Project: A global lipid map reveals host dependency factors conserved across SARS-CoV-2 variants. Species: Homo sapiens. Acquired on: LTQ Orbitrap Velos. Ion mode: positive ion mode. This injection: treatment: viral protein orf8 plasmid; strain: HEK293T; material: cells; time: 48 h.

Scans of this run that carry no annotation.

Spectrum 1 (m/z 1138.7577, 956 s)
{"msms": {"563.230": 100,"731.418": 86,"675.355": 73,"619.292": 71,"219.175": 38,"787.479": 38,"843.546": 30,"415.177": 19,"874.546": 14,"729.296": 11}}

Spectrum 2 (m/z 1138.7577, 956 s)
{"msms": {"729.200": 100,"785.202": 99,"731.469": 79,"841.236": 59,"675.397": 55,"563.251": 36,"619.305": 35,"897.354": 21,"787.444": 17,"784.130": 16}}

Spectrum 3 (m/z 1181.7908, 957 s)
{"msms": {"875.749": 100,"1121.580": 61,"874.653": 33,"551.423": 30,"917.542": 28,"640.992": 22,"833.973": 22,"669.413": 21,"935.543": 20,"717.520": 20}}

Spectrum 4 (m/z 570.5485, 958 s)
{"msms": {"272.273": 100,"225.116": 53,"273.278": 52,"254.260": 23,"226.165": 15,"570.554": 14,"135.130": 13,"328.282": 12,"255.269": 10,"496.561": 9}}

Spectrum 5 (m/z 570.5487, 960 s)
{"msms": {"225.257": 100,"328.409": 28,"135.091": 23,"271.342": 16,"123.132": 13,"121.099": 10,"553.597": 9,"137.152": 9,"514.564": 9,"151.196": 9}}

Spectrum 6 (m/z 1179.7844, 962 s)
{"msms": {"1159.528": 100,"1121.586": 71,"875.335": 60,"1161.864": 50,"461.202": 45,"1119.877": 44,"653.804": 44,"1160.791": 40,"1151.488": 39,"1136.440": 38}}

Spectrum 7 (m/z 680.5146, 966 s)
{"msms": {"184.074": 100,"185.078": 26,"186.078": 13,"184.098": 2}}

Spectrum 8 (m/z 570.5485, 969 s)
{"msms": {"272.339": 100,"225.215": 47,"254.290": 21,"328.387": 14,"496.677": 13,"135.100": 11,"122.995": 6,"149.143": 6,"121.164": 4,"207.256": 3}}

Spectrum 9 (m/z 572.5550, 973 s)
{"msms": {"273.288": 100,"272.279": 87,"225.175": 46,"226.166": 44,"274.279": 28,"255.291": 25,"254.251": 21,"572.562": 21,"329.288": 18,"135.080": 15}}

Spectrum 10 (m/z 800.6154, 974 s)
{"msms": {"617.455": 100,"712.489": 54,"146.982": 50,"713.493": 49,"595.475": 20,"460.253": 13,"741.454": 12,"461.256": 12,"184.074": 11,"470.266": 10}}

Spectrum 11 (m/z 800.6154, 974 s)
{"msms": {"741.511": 100,"712.496": 54,"713.497": 33,"740.767": 17,"617.570": 15,"460.240": 14,"461.244": 9,"459.243": 6,"781.626": 4,"231.111": 4}}

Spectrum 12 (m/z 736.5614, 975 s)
{"msms": {"595.377": 100,"184.014": 73,"718.455": 38,"719.498": 25,"551.557": 19,"678.409": 15,"679.026": 9,"663.465": 8,"677.590": 6,"452.493": 6}}

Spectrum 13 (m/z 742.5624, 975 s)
{"msms": {"183.953": 100,"618.540": 27,"683.536": 18,"570.648": 18,"724.444": 9,"725.368": 7,"559.569": 7,"707.537": 6,"601.534": 5,"684.637": 4}}

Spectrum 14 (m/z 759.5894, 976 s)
{"msms": {"701.524": 100,"447.710": 38,"467.406": 33,"587.551": 27,"572.839": 24,"713.794": 24,"570.887": 21,"523.580": 19,"461.346": 19,"702.133": 19}}

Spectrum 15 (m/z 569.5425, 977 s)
{"msms": {"569.543": 100,"225.223": 18,"271.293": 13,"95.086": 10,"109.101": 10,"100.988": 7,"124.163": 7,"538.469": 6,"250.210": 6,"152.901": 6}}

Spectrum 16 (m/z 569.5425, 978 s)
{"msms": {"271.282": 100,"225.187": 38,"253.207": 16,"495.456": 9,"135.143": 9,"137.103": 8,"121.083": 7,"207.106": 4,"161.147": 4,"123.142": 4}}

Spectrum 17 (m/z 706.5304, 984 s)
{"msms": {"184.074": 100,"185.078": 25,"186.078": 12}}

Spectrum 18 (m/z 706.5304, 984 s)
{"msms": {"184.038": 100,"185.012": 30,"186.007": 15}}

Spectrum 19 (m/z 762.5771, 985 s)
{"msms": {"621.594": 100,"577.472": 74,"704.579": 53,"184.037": 38,"550.487": 31,"563.651": 21,"744.656": 15,"620.981": 11,"590.698": 10,"703.471": 9}}

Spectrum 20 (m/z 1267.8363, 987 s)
{"msms": {"1211.823": 100,"1210.763": 52,"1191.953": 45,"899.874": 40,"913.537": 24,"807.699": 23,"463.523": 20,"873.528": 20,"1209.085": 20,"917.609": 17}}

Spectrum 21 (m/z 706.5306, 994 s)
{"msms": {"184.074": 100,"185.077": 27,"186.078": 12}}

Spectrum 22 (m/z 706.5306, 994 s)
{"msms": {"184.046": 100,"185.032": 31,"186.030": 14,"565.555": 2}}

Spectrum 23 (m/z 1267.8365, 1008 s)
{"msms": {"1041.615": 100,"1211.667": 57,"1097.874": 56,"883.647": 42,"938.357": 41,"1209.853": 40,"1153.671": 39,"932.535": 36,"752.545": 30,"1194.983": 28}}

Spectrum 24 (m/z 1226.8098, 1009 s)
{"msms": {"1153.660": 100,"1097.686": 53,"1041.506": 36,"1097.049": 19,"1152.660": 15,"985.512": 7,"931.625": 5,"1151.606": 3,"875.539": 3,"1095.694": 2}}

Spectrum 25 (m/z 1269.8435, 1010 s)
{"msms": {"985.296": 100,"1041.395": 48,"1099.602": 35,"1098.777": 24,"1253.209": 22,"1187.962": 18,"1155.786": 16,"636.371": 16,"986.677": 15,"987.870": 15}}

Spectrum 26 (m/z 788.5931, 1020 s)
{"msms": {"730.612": 100,"603.644": 57,"647.531": 49,"770.590": 29,"183.983": 27,"771.511": 20,"706.515": 17,"729.594": 17,"737.446": 15,"603.041": 12}}

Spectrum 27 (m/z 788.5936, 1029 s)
{"msms": {"184.074": 100,"603.537": 13,"676.246": 6,"580.018": 5,"612.279": 5,"631.854": 5,"132.924": 5,"573.018": 5,"439.968": 5,"683.848": 4}}

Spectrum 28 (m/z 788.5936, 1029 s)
{"msms": {"603.601": 100,"647.654": 48,"730.696": 18,"184.034": 11,"771.597": 8,"732.567": 6,"211.078": 5,"729.795": 4,"367.384": 4,"524.563": 3}}

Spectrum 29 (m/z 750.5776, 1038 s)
{"msms": {"692.638": 100,"609.473": 34,"691.545": 17,"184.112": 13,"565.603": 10,"732.661": 9,"392.299": 7,"306.376": 6,"652.685": 5,"563.701": 5}}

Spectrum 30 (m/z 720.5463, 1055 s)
{"msms": {"184.074": 100,"185.077": 26,"186.078": 12,"720.546": 5,"184.098": 2}}

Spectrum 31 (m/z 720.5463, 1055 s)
{"msms": {"184.038": 100,"185.031": 28,"186.044": 10,"596.662": 4}}

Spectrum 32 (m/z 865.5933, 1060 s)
{"msms": {"680.723": 100,"780.650": 14,"847.761": 13,"806.740": 6,"679.700": 5,"767.689": 5,"778.510": 4,"338.275": 4,"732.681": 4,"581.398": 4}}

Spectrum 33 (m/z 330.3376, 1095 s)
{"msms": {"330.341": 100,"186.182": 59,"313.227": 50,"106.075": 43,"258.209": 28,"99.955": 25,"297.264": 22,"141.115": 21,"122.999": 21,"185.172": 21}}

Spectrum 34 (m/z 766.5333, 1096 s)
{"msms": {"184.074": 100,"146.982": 52,"583.471": 44,"561.488": 20,"625.512": 17,"707.463": 11,"340.293": 7,"133.086": 5,"766.540": 4,"339.292": 4}}

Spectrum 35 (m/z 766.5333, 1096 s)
{"msms": {"707.453": 100,"625.506": 95,"583.455": 21,"624.557": 13,"749.543": 13,"184.018": 11,"623.497": 7,"748.894": 3}}

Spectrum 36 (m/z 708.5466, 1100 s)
{"msms": {"184.074": 100,"185.077": 27,"186.078": 12,"184.094": 2}}

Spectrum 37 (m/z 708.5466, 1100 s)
{"msms": {"184.047": 100,"185.057": 31,"186.051": 12}}

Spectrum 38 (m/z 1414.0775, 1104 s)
{"msms": {"707.591": 100,"706.621": 55,"708.564": 49,"721.609": 14,"722.659": 9,"720.565": 9,"890.721": 7,"705.965": 6,"1355.085": 5,"889.773": 3}}

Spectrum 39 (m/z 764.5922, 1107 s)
{"msms": {"623.556": 100,"184.052": 56,"706.627": 39,"746.599": 17,"579.742": 12,"524.558": 6,"624.403": 4,"734.256": 3,"705.676": 3,"578.697": 3}}

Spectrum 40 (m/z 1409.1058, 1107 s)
{"msms": {"889.662": 100,"706.518": 96,"703.558": 71,"888.986": 22,"720.540": 10,"704.785": 4,"685.668": 3,"717.633": 3,"887.852": 3,"886.837": 3}}

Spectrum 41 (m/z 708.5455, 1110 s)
{"msms": {"184.074": 100,"185.077": 27,"186.078": 12,"184.053": 3}}

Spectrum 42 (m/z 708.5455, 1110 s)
{"msms": {"184.065": 100,"185.075": 32,"186.051": 15}}

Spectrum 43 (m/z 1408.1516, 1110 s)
{"msms": {"704.651": 100,"887.678": 75,"703.584": 67,"888.659": 57,"705.690": 47,"886.629": 33,"718.644": 4,"686.683": 3,"807.832": 2}}

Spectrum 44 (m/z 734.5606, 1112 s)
{"msms": {"184.028": 100,"185.008": 32,"186.012": 11}}

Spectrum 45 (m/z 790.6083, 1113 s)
{"msms": {"649.645": 100,"732.638": 57,"605.666": 47,"184.053": 39,"610.796": 23,"591.620": 12,"262.243": 10,"628.736": 6,"648.790": 6,"731.694": 5}}

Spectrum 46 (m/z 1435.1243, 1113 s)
{"msms": {"915.611": 100,"732.622": 71,"703.657": 51,"746.568": 8,"702.837": 5,"731.689": 3}}

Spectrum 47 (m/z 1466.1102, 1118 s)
{"msms": {"733.606": 100,"732.599": 60,"734.579": 54,"747.600": 14,"748.602": 8,"746.619": 8,"1407.051": 6,"916.639": 5,"917.700": 4,"915.632": 3}}

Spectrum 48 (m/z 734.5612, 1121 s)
{"msms": {"184.045": 100,"185.059": 26,"186.087": 12}}

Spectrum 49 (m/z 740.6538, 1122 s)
{"msms": {"184.068": 100,"185.077": 30,"722.686": 18,"186.081": 15,"599.675": 6}}

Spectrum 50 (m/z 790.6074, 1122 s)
{"msms": {"732.597": 100,"184.073": 43,"605.709": 14,"649.643": 10,"524.571": 6}}

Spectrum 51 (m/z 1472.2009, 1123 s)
{"msms": {"916.694": 100,"733.561": 98,"917.732": 74,"739.667": 73,"915.664": 68,"732.578": 54,"734.574": 51,"740.625": 40,"738.751": 33,"747.666": 10}}

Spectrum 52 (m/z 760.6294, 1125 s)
{"msms": {"184.074": 100,"577.565": 70,"701.558": 26,"185.077": 22,"146.982": 11,"186.078": 7,"537.572": 2}}

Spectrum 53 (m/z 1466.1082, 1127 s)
{"msms": {"733.539": 100,"734.549": 60,"732.515": 54,"747.547": 13,"748.576": 12,"746.553": 11,"1407.221": 5,"916.762": 5,"917.761": 5,"915.855": 3}}

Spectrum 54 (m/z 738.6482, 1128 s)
{"msms": {"184.063": 100,"721.625": 15,"185.150": 14}}

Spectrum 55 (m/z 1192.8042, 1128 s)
{"msms": {"1119.641": 100,"1063.515": 91,"1007.450": 84,"1045.684": 61,"841.692": 45,"1118.876": 37,"989.599": 31,"1101.704": 28,"1062.361": 26,"951.435": 25}}

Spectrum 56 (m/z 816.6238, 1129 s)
{"msms": {"758.708": 100,"758.015": 19,"631.684": 17,"675.687": 11,"605.680": 4,"799.622": 4,"184.025": 3,"630.770": 3}}

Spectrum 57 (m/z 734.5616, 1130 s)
{"msms": {"184.001": 100,"185.005": 27,"186.022": 13,"482.404": 3,"350.299": 2}}

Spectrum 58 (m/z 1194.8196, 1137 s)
{"msms": {"840.923": 100,"731.553": 61,"785.488": 54,"729.417": 52,"784.630": 50,"675.495": 43,"897.312": 35,"619.433": 27,"563.338": 23,"728.742": 21}}

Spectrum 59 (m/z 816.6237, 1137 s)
{"msms": {"758.618": 100,"631.594": 13,"757.901": 11,"675.669": 6,"800.179": 4}}

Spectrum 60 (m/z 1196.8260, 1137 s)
{"msms": {"564.232": 100,"732.419": 71,"563.229": 70,"676.357": 64,"620.295": 64,"219.175": 63,"733.423": 59,"565.235": 45,"677.360": 44,"621.298": 35}}
